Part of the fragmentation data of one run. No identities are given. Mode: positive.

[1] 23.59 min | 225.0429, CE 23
dominant: [225.0433]
intermediate: [116.0569; 153.0934; 160.9903; 191.1667]

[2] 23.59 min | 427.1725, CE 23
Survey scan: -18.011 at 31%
dominant: [427.1709]
intermediate: [61.9523; 202.0894; 271.9095; 309.0790]

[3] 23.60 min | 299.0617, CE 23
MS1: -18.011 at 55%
dominant: [71.0163; 189.9801; 228.9694; 299.0623]

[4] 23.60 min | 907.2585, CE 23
dominant: [176.1465; 184.0520; 202.0891; 228.9630; 229.0905; 246.1326; 353.1726; 419.2345; 429.0898; 704.9899; 887.6425]

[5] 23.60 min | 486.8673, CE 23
dominant: [202.0894; 242.1990; 277.9958]
intermediate: [52.9026; 137.1530; 336.7494; 469.6933]

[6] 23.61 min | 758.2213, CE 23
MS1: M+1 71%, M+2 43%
dominant: [299.0616; 429.0883]
intermediate: [149.0449; 221.0849; 239.0953; 281.0515; 355.0697; 359.0291; 415.0370; 503.1059]
minor: [167.0555; 225.0431; 341.0194; 455.8490]

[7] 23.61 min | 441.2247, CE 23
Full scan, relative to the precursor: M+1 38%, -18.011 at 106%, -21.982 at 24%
dominant: [441.2243]
minor: [214.8288; 218.8494; 228.9613; 249.0955; 302.8118]

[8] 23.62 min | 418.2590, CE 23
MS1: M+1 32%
dominant: [103.9254; 133.1209; 137.9397; 228.9647]

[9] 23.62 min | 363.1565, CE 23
dominant: [363.1564]
minor: [228.9616]

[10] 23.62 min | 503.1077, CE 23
dominant: [299.0613; 415.0362]
intermediate: [167.0557; 202.0893; 220.1420; 266.8708; 272.0768; 281.0510; 459.5037; 465.1552]

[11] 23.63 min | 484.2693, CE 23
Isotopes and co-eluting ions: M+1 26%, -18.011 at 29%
dominant: [484.2749]
intermediate: [202.0892; 208.8591; 218.1869]

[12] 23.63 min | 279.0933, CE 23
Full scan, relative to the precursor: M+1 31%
dominant: [279.0931]
minor: [71.9195; 116.9393; 122.8925; 155.1831; 181.9711; 202.0660]

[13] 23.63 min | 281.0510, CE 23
dominant: [281.0518]
intermediate: [82.9332; 95.8701; 112.0384]

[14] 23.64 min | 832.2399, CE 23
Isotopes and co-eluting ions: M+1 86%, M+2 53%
dominant: [355.0701]
intermediate: [202.0892; 221.0841; 239.0954; 281.0510; 299.0626; 415.0358; 429.0877; 598.0959]
minor: [215.9815; 228.9651; 292.2314; 532.3495; 721.1920]

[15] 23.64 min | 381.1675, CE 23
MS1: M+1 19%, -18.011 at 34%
dominant: [381.1669]
intermediate: [228.9655]
minor: [214.1799; 235.9648; 368.3004]

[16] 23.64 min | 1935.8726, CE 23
dominant: [202.0893; 228.9714]
intermediate: [163.3900; 197.0832; 218.9701; 256.2667; 321.5220; 554.2300; 1261.3699]

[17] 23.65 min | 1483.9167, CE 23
dominant: [168.0921; 178.0051; 202.0893; 221.1357; 230.7781; 569.8595; 644.0952; 1022.2338; 1440.3766]

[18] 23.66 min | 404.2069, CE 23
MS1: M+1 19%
dominant: [113.8953; 117.8581; 131.8592; 147.1229; 249.1186; 270.0827]

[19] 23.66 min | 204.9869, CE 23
dominant: [204.9869]
intermediate: [55.9130; 88.9781; 178.1767; 203.1256]

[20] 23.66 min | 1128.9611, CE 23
dominant: [202.0891; 224.0247; 346.7650; 356.2780; 991.5681]

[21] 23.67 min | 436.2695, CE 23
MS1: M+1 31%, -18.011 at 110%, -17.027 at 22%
dominant: [57.0172; 62.9582; 172.0187; 202.0894; 330.9572]

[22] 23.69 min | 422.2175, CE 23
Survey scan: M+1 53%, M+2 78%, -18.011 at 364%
dominant: [202.0894; 228.9699; 290.7599; 357.8815; 370.7068; 387.9893]
intermediate: [58.9483; 363.3730]

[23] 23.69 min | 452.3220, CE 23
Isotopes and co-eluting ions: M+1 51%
dominant: [70.5707; 75.6052; 82.7836; 87.4217; 165.6618; 257.3706; 360.4755; 428.9214]

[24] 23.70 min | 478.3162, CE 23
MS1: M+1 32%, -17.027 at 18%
dominant: [103.8945; 231.1506; 293.9687; 294.9783; 461.3287]

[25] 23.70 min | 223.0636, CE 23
dominant: [223.0627]
intermediate: [58.0165; 117.1327; 185.9691]

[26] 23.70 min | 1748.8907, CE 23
dominant: [209.6701; 248.3115; 324.4756; 338.4857; 1471.1558]

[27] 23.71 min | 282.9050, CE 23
dominant: [74.0138; 89.9419; 202.0892]
intermediate: [72.8986; 156.1002]

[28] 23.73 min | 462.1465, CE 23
dominant: [228.9599]
intermediate: [81.9379; 88.9782; 202.0894; 239.9230; 348.1499]

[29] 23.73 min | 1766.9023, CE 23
dominant: [162.5808; 202.0892; 289.3174; 559.6646; 619.5088; 1111.5172; 1301.6316]
intermediate: [212.3473; 297.7232; 663.9422; 671.8599; 861.3453]

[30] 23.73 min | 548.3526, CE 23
dominant: [70.3285; 75.6524; 100.8355; 188.3311; 202.0894; 406.4195]
intermediate: [70.6724; 86.4461; 137.0301]

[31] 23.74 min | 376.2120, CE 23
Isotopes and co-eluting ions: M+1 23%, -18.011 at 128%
dominant: [202.0893; 228.9695]
intermediate: [77.0213; 115.9803; 248.1169; 270.0479; 284.9211; 296.3239]

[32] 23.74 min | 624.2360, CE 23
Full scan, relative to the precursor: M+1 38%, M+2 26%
dominant: [79.9201; 176.1647; 250.1827; 282.2866; 364.3742; 502.0698]

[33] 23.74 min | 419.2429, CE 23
dominant: [228.9661]
intermediate: [113.9907; 119.1391; 379.7594]

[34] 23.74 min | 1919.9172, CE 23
dominant: [173.5874; 178.8103; 183.8619; 202.0659; 228.9692; 341.5003; 720.3499; 815.5868; 1211.4695; 1674.0846]
intermediate: [187.2498]

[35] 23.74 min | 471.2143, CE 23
dominant: [471.2146]
intermediate: [138.9366; 163.8525; 281.8738; 304.7260; 343.2502; 437.8908]

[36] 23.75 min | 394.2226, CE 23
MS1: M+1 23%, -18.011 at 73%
dominant: [202.0893; 228.9624; 345.3348]
intermediate: [58.9919; 64.0369; 216.8801]

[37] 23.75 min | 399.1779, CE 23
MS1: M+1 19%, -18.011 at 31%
dominant: [399.1773]
minor: [71.9072; 78.9986; 91.1055; 209.8746; 228.9727; 365.2947]

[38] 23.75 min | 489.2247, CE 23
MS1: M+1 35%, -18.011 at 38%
dominant: [489.2250]
minor: [87.9234; 100.8860; 308.9925; 400.9841]

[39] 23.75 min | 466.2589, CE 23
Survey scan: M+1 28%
dominant: [202.0892; 228.9598; 228.9716; 383.7990]

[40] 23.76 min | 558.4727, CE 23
dominant: [202.0774]
intermediate: [75.9531; 79.0869; 92.9565; 104.8927; 133.0859; 203.0812; 211.9883; 411.3539]

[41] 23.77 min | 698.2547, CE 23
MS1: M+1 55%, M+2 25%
dominant: [202.0778]
intermediate: [88.9781; 295.1028; 385.7477; 455.0143; 463.0075; 472.2418; 631.9318]

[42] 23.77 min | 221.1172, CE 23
dominant: [221.1171]
intermediate: [90.9768; 202.0778]
minor: [66.0682; 87.9498; 125.9787]

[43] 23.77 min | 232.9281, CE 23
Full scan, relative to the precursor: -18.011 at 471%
dominant: [202.0775; 228.9673]
intermediate: [83.1012; 180.9120]

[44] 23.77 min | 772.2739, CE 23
dominant: [202.0780]
intermediate: [500.2185; 543.3492; 602.7675; 618.6841; 646.4749; 688.0037; 748.6263]

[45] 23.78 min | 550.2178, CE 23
dominant: [202.0782]
intermediate: [61.9247; 70.1692; 82.2184; 103.1978; 110.2971; 387.3965]

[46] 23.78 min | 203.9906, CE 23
dominant: [203.9901]
intermediate: [62.0051; 64.9438; 69.0361; 142.0743; 187.0910]

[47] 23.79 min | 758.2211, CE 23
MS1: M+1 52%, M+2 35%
dominant: [299.0620; 355.0699; 415.0361; 429.0888]
intermediate: [149.0450; 202.0781; 221.0850; 225.0433; 239.0952; 281.0511; 341.0187; 359.0285; 503.1075]
minor: [167.0557]

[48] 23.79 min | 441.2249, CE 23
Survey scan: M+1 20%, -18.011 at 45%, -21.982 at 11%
dominant: [441.2248]
intermediate: [202.0781]
minor: [84.9831; 88.9781; 203.0835; 221.9217; 228.9617; 284.9332; 313.6816]

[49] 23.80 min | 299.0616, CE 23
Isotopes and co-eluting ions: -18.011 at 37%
dominant: [202.0779]
intermediate: [143.9034; 203.0816; 225.1272; 228.9627; 277.0110; 280.9132; 299.0616]

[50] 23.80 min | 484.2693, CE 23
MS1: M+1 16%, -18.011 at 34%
dominant: [484.2757]
intermediate: [88.9783; 115.0391; 140.1592; 146.9288; 227.2493; 274.1956; 286.3515; 343.6698; 462.8151]

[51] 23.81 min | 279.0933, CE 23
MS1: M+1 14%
dominant: [279.0931]
intermediate: [228.9700]
minor: [73.0239; 83.9874; 109.0825; 243.2413]

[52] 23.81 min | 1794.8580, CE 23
dominant: [170.1977; 202.0893; 473.3496; 699.2618; 974.4193; 1022.3997; 1345.1680; 1746.3833; 1760.9951]
intermediate: [197.0284; 249.8521; 377.0990; 531.2817; 1017.4465]

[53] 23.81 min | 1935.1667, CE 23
dominant: [187.1471; 234.3230; 237.1322; 275.2476; 643.3054; 643.3757; 648.3320; 721.5493; 1411.3098; 1553.7419]

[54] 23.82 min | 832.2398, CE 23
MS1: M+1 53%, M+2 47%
dominant: [355.0693]
intermediate: [221.0846; 281.0511; 299.0620; 359.0290; 415.0363; 429.0878]
minor: [88.9780; 206.0098; 228.9038; 228.9698; 239.0952; 415.7498; 459.5638]

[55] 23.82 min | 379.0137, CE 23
dominant: [73.0239; 94.0364; 114.8780; 130.1289; 146.0967; 256.1096]

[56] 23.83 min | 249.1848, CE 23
dominant: [103.5682; 133.8434; 249.1834]
intermediate: [81.0524; 85.2689; 98.6570]

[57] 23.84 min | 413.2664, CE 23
dominant: [413.2673]
intermediate: [184.2108; 210.1350; 373.2419; 394.1570; 408.0091]

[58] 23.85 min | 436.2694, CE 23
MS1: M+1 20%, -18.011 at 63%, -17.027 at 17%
dominant: [52.0496; 83.9989; 89.0765; 354.0102; 381.8610; 397.3855; 426.3484]

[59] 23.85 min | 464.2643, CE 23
dominant: [228.9663]
intermediate: [175.9863; 181.2008; 257.8227; 287.3204]

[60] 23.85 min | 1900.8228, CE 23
dominant: [202.0894; 298.4966; 318.4608; 346.1492]
intermediate: [244.4758]

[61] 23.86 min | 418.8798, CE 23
dominant: [63.7306; 89.4846; 126.8381; 140.2250; 147.7602; 157.4463; 161.5974; 201.5254; 289.3495; 366.1339]

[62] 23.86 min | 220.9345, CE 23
dominant: [90.9765]
intermediate: [135.8931; 175.1121; 175.9950; 186.1465]

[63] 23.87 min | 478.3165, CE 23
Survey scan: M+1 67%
dominant: [52.6300; 53.6179; 54.1494; 56.1327; 63.4507; 66.5386; 77.3750; 85.6330; 94.3064; 108.8223; 111.8806; 127.4615; 139.6271; 219.5201]

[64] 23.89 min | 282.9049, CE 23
dominant: [100.0031; 106.0403; 184.0130; 228.9699; 235.9851; 256.8181]

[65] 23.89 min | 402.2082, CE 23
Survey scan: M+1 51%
dominant: [62.9978; 92.9183; 112.0617; 159.8029; 228.9601]

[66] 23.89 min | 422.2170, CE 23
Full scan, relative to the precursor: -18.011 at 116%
dominant: [105.8755; 202.0893; 351.4098]
intermediate: [105.0404; 250.1091]

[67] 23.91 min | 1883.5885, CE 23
dominant: [163.3077; 202.0893; 667.8418; 974.8961]
intermediate: [252.6041; 510.5595]

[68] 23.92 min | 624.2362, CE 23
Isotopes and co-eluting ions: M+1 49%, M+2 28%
dominant: [95.9960; 118.8972; 136.0970; 321.9527; 387.1852; 394.2585; 425.7624; 526.8992; 612.8972]

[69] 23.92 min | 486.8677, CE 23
dominant: [51.9118; 322.7260; 354.1018; 426.3010; 434.0766]

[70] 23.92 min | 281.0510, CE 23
dominant: [202.0893; 281.0513]
intermediate: [66.0089; 106.8716; 144.8439; 151.1401; 260.0430; 271.8802]

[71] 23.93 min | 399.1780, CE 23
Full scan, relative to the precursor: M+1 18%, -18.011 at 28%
dominant: [399.1773]
minor: [103.9866; 127.9455; 228.9648; 374.2412]

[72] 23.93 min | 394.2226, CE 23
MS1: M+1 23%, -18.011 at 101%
dominant: [228.9702; 318.7921; 336.8029; 363.7912; 381.8008]
intermediate: [51.0182; 55.9536; 132.9789; 150.0209; 175.8576; 281.6975; 332.2145]

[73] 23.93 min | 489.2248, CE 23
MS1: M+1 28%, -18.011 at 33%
dominant: [489.2243]
minor: [62.0315; 88.9784; 100.9001; 245.0777; 262.2647; 448.1573]

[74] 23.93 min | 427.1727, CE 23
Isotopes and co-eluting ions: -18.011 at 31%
dominant: [427.1734]
intermediate: [50.9934; 64.9177; 107.9489; 137.0320; 202.0659; 228.9631; 340.1179; 356.8391]

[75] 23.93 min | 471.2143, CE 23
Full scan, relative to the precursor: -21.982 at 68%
dominant: [471.2134]
intermediate: [51.1212; 51.5780; 54.3755; 55.8523; 66.2539; 84.6610; 123.8052; 126.2881; 345.2598]

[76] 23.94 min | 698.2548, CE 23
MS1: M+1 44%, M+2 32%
dominant: [80.9480; 202.0893; 295.1038; 341.2809; 369.1212; 400.9654; 408.2770; 532.6477; 585.9956; 657.8400]
intermediate: [229.7606; 503.5142]

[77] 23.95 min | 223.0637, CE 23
dominant: [223.0636]
intermediate: [105.8768; 177.8211; 202.0894; 210.2664]

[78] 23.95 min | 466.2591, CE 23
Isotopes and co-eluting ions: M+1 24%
dominant: [66.0522; 108.0774; 108.1404; 129.1239; 155.8153]

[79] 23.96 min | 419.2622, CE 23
dominant: [63.0164; 186.2122; 202.0659; 202.0892; 217.1650; 228.9685]
intermediate: [84.0940; 130.0127; 287.9216; 357.7274; 402.4642]

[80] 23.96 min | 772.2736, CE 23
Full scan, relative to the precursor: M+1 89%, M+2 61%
dominant: [228.9596]
intermediate: [101.0400; 116.9416; 125.9348; 148.8191; 183.0011; 202.7941; 269.7266; 295.1039; 607.3964; 626.1915; 711.9109]

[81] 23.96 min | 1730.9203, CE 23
dominant: [158.8662; 184.7938; 187.6174; 201.4361; 202.0892; 234.2127; 252.3823; 262.7958; 330.4938; 490.5599; 720.1895; 785.2601; 989.0594; 1193.6278]

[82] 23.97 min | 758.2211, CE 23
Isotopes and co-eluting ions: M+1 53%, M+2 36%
dominant: [299.0616; 429.0885; 503.1060]
intermediate: [80.9479; 149.0448; 202.0892; 221.0853; 225.0435; 239.0955; 281.0512; 295.1038; 355.0697; 359.0286; 415.0362]

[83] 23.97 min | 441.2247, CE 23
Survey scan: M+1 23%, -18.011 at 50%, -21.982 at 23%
dominant: [441.2245]
minor: [53.9773; 62.0034; 202.0893; 226.1733; 228.9637; 291.8654; 333.1987; 350.4340]

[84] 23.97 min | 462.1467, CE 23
dominant: [228.9662]
intermediate: [54.9581; 57.9782; 276.7875; 299.0506; 310.1320; 335.9204; 361.4027; 398.6890; 401.4543]

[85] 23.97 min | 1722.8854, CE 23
dominant: [155.8570; 169.2321; 261.6687; 502.9167; 715.3511; 1170.5994; 1637.7043]

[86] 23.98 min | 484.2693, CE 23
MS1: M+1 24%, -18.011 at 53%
dominant: [484.2755]
intermediate: [53.0738; 63.0705; 101.0986; 171.9627; 239.1773; 269.1240]

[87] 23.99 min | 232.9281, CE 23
dominant: [228.9623]
intermediate: [107.8939; 214.9188; 232.9279]

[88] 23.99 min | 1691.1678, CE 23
dominant: [195.1754; 201.7385; 202.0892; 424.9127]

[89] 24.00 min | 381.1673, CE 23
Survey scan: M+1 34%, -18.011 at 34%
dominant: [381.1672]
minor: [57.9769; 202.0893; 228.9680; 367.2809]

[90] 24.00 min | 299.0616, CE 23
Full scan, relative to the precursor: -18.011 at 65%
dominant: [65.0455; 72.9445; 106.8975; 138.0535; 184.2275; 203.8032; 225.1268; 240.2579]

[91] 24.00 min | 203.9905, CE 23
dominant: [203.9906]
intermediate: [73.8998; 88.9782; 175.9951; 197.1209]

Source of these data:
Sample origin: Homo sapiens
Instrument: Thermo Orbitrap Exploris 240
Time: 72 hours post infection
Material: cultured fibroblast cells
Treatment: mock infection
Strain: HFF-hTERT fibroblasts
This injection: sample source: Primary human fibroblast cells (HFF); infection status: Uninfected
Dataset: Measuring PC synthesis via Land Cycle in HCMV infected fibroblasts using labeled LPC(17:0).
